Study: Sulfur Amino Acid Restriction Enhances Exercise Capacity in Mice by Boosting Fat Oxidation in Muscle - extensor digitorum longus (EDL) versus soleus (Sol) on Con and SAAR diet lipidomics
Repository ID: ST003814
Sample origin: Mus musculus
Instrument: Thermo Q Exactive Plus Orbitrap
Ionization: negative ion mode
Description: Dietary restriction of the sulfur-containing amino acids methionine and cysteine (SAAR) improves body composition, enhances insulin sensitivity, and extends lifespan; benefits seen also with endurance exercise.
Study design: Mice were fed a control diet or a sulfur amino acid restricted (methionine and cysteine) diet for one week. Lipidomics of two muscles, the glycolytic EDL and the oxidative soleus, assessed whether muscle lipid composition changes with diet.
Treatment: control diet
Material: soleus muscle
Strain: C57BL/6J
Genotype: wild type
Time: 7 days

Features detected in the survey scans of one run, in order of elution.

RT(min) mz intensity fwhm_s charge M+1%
14.92 449.254 2.7e5 12 - -
14.92 845.461 2.7e5 7 1 59
14.92 966.419 2.4e5 12 1 63
14.92 965.421 2.2e5 11 - -
14.92 531.441 1.9e5 10 - -
14.92 904.606 1.9e5 8 - -
14.92 562.519 1.6e5 8 - -
14.92 620.607 1.5e5 10 - -
14.92 962.418 1.4e5 10 - -
14.92 712.609 1.2e5 7 - -
14.94 890.592 4.0e5 10 1 61
14.94 968.419 3.4e5 11 1 62
14.94 515.389 1.9e5 15 - -
14.94 930.537 1.5e5 17 - -
14.94 996.786 1.1e5 17 - -
14.96 598.542 5.7e5 11 1 59
14.96 674.512 5.7e5 18 1 35
14.96 555.536 3.1e5 39 1 43
14.96 683.596 2.8e5 28 - -
14.96 601.515 2.7e5 8 1 22
14.96 788.662 2.4e5 22 - -
14.96 931.538 1.6e5 11 - -
14.96 798.544 1.6e5 10 - -
14.96 700.356 1.6e5 8 - -
14.98 713.291 3.6e5 8 - -
14.98 775.615 3.5e5 33 - -
14.98 728.355 3.0e5 21 - -
14.98 463.452 2.6e5 8 - -
14.98 686.272 2.6e5 8 - -
14.98 562.455 1.7e5 8 - -
14.98 758.947 1.6e5 8 1 63
14.98 768.215 1.5e5 8 - -
14.98 353.200 1.4e5 18 - -
14.98 303.233 1.3e5 28 - -
14.98 981.767 1.3e5 7 - -
14.98 789.573 1.3e5 6 - -
14.98 964.506 1.3e5 12 1 44
14.98 978.686 1.2e5 19 - -
14.98 473.399 1.2e5 7 - -
14.98 279.163 1.1e5 10 - -
14.98 651.629 1.1e5 7 - -
15.01 771.662 9.4e5 50 - -
15.01 797.603 3.5e5 46 - -
15.01 829.536 2.6e5 11 1 63
15.01 696.635 1.7e5 12 - -
15.01 668.583 1.6e5 12 - -
15.01 645.542 1.6e5 8 - -
15.01 266.151 1.4e5 12 - -
15.01 805.727 1.3e5 28 - -
15.01 397.226 1.1e5 7 - -
15.03 762.634 8.0e5 22 - -
15.03 736.532 5.4e5 11 1 35
15.03 746.640 3.9e5 26 - -
15.03 642.569 3.5e5 10 - -
15.03 824.541 2.1e5 11 1 50
15.03 770.616 2.0e5 11 1 49
15.03 834.611 1.8e5 22 - -
15.03 574.498 1.7e5 15 - -
15.03 866.466 1.6e5 12 - -
15.03 662.912 1.1e5 14 - -
15.03 455.247 1.0e5 6 - -
15.05 848.541 7.2e5 12 1 41
15.05 830.632 7.0e5 18 1 46
15.05 813.596 6.5e5 43 - -
15.05 695.505 6.3e5 10 1 52
15.05 671.490 5.1e5 8 1 48
15.05 725.669 3.5e5 56 - -
15.05 806.591 3.4e5 10 1 55
15.05 649.515 3.1e5 12 - -
15.05 730.538 3.0e5 12 1 43
15.05 223.028 2.0e5 15 - -
15.05 581.527 2.0e5 10 - -
15.05 760.281 1.7e5 29 1 45
15.05 697.590 1.6e5 12 - -
15.05 721.505 1.3e5 7 - -
15.05 737.667 1.2e5 8 - -
15.05 835.532 1.2e5 21 - -
15.05 848.498 1.2e5 12 - -
15.05 509.494 1.2e5 7 - -
15.05 541.520 1.1e5 28 - -
15.05 825.631 1.1e5 17 - -
15.05 752.696 1.1e5 10 - -
15.08 571.497 9.3e5 14 1 38
15.08 535.522 3.6e5 10 1 43
15.08 774.636 3.3e5 26 - -
15.08 613.516 2.9e5 8 - -
15.08 603.573 2.7e5 11 1 52
15.08 951.714 2.5e5 15 1 54
15.08 818.306 2.0e5 12 - -
15.10 808.278 4.6e5 12 1 42
15.10 835.298 4.2e5 10 1 33
15.10 902.610 2.8e5 11 1 51
15.10 952.628 2.6e5 10 1 63
15.10 751.577 2.3e5 26 1 42
15.10 786.546 2.2e5 8 - -
15.10 586.497 1.8e5 8 - -
15.10 855.629 1.5e5 18 - -
15.10 787.621 1.5e5 40 - -
15.10 763.267 1.1e5 14 - -
15.12 673.505 5.7e5 14 - -
15.12 703.661 5.3e5 12 1 60
15.12 988.627 2.4e5 8 - -
15.12 803.615 1.6e5 24 - -
15.12 777.697 1.5e5 19 - -
15.12 880.604 1.4e5 8 - -
15.12 882.579 1.4e5 7 1 75
15.12 659.549 1.2e5 15 - -
15.15 976.625 6.9e5 10 1 48
15.15 870.580 4.9e5 7 1 49
15.15 782.531 4.8e5 8 1 40
15.15 796.560 2.6e5 11 1 60
15.15 818.594 1.5e5 15 - -
15.15 671.583 1.1e5 21 - -
15.17 599.318 6.8e5 10 1 55
15.17 626.338 4.6e5 10 1 49
15.17 493.250 4.6e5 11 1 49
15.17 828.613 2.0e5 15 - -
15.17 853.616 1.8e5 14 - -
15.17 645.346 1.5e5 10 - -
15.17 467.410 1.3e5 37 - -
15.19 563.770 2.7e5 11 - -
15.19 897.595 2.2e5 10 1 64
15.19 780.514 2.0e5 8 - -
15.19 631.605 1.8e5 15 - -
15.19 731.608 1.1e5 7 - -
15.22 561.453 9.2e5 10 1 38
15.22 772.583 4.0e5 7 - -
15.22 819.658 3.6e5 13 1 38
15.22 493.266 3.2e5 11 1 39
15.22 845.836 2.6e5 13 - -
15.22 629.130 1.7e5 7 - -
15.22 617.457 1.7e5 8 - -
15.22 904.581 1.6e5 6 - -
15.22 449.436 1.5e5 38 - -
15.22 580.396 1.4e5 44 - -
15.22 291.160 1.3e5 8 - -
15.22 577.447 1.1e5 11 - -
15.24 849.596 5.4e5 10 1 69
15.24 832.608 4.3e5 11 - -
15.24 683.195 4.3e5 10 1 49
15.24 854.626 3.8e5 18 - -
15.24 850.557 2.9e5 8 1 42
15.24 677.646 2.6e5 11 1 52
15.24 549.525 1.3e5 38 - -
15.26 697.506 8.3e5 11 1 51
15.26 509.457 2.0e5 35 - -
15.26 627.132 1.9e5 11 - -
15.26 449.362 1.5e5 7 - -
15.26 842.569 1.2e5 6 - -
15.29 886.557 5.2e5 11 1 56
15.29 814.641 3.3e5 11 1 52
15.29 951.677 2.9e5 11 1 60
15.29 605.588 1.9e5 21 - -
15.29 725.641 1.7e5 29 - -
15.29 621.583 1.1e5 17 - -
15.29 734.569 1.1e5 17 - -
15.31 437.436 5.4e5 50 1 31
15.31 757.611 3.6e5 49 1 59
15.31 619.603 2.2e5 21 1 46
15.31 721.644 1.6e5 39 - -
15.31 758.974 1.6e5 19 - -
15.31 717.677 1.3e5 15 - -
15.31 856.652 1.1e5 10 - -
15.33 756.556 7.3e5 12 1 49
15.33 773.859 5.1e5 12 - -
15.33 729.616 3.5e5 35 - -
15.33 625.461 2.6e5 10 1 39
15.33 761.702 2.3e5 28 - -
15.33 507.478 2.0e5 26 - -
15.33 863.686 1.9e5 8 1 63
15.33 605.458 1.9e5 22 1 42
15.33 460.330 1.6e5 43 - -
15.33 796.564 1.5e5 8 - -
15.33 996.789 1.2e5 8 - -
15.33 953.731 1.2e5 10 - -
15.33 688.529 1.1e5 8 - -
15.35 745.609 5.9e5 18 - -
15.35 837.541 5.0e5 10 1 43
15.35 787.657 4.5e5 17 - -
15.35 775.217 3.7e5 12 - -
15.35 733.708 3.1e5 11 1 50
15.35 693.512 2.7e5 10 - -
15.35 393.374 2.4e5 11 - -
15.35 791.712 2.1e5 19 - -
15.35 978.643 2.0e5 14 1 50
15.35 774.844 2.0e5 8 - -
15.35 664.309 1.9e5 6 - -
15.35 855.551 1.8e5 11 - -
15.35 608.453 1.6e5 8 - -
15.35 789.634 1.3e5 10 - -
15.35 957.703 1.2e5 18 - -
15.35 983.876 1.2e5 13 - -
15.35 817.620 1.1e5 6 - -
15.38 874.558 9.6e5 14 1 62
15.38 749.559 7.8e5 28 - -
15.38 889.701 7.1e5 11 1 62
15.38 845.597 3.2e5 24 - -
15.38 760.298 1.9e5 26 - -
15.38 832.503 1.6e5 15 - -
15.38 634.542 1.3e5 6 - -
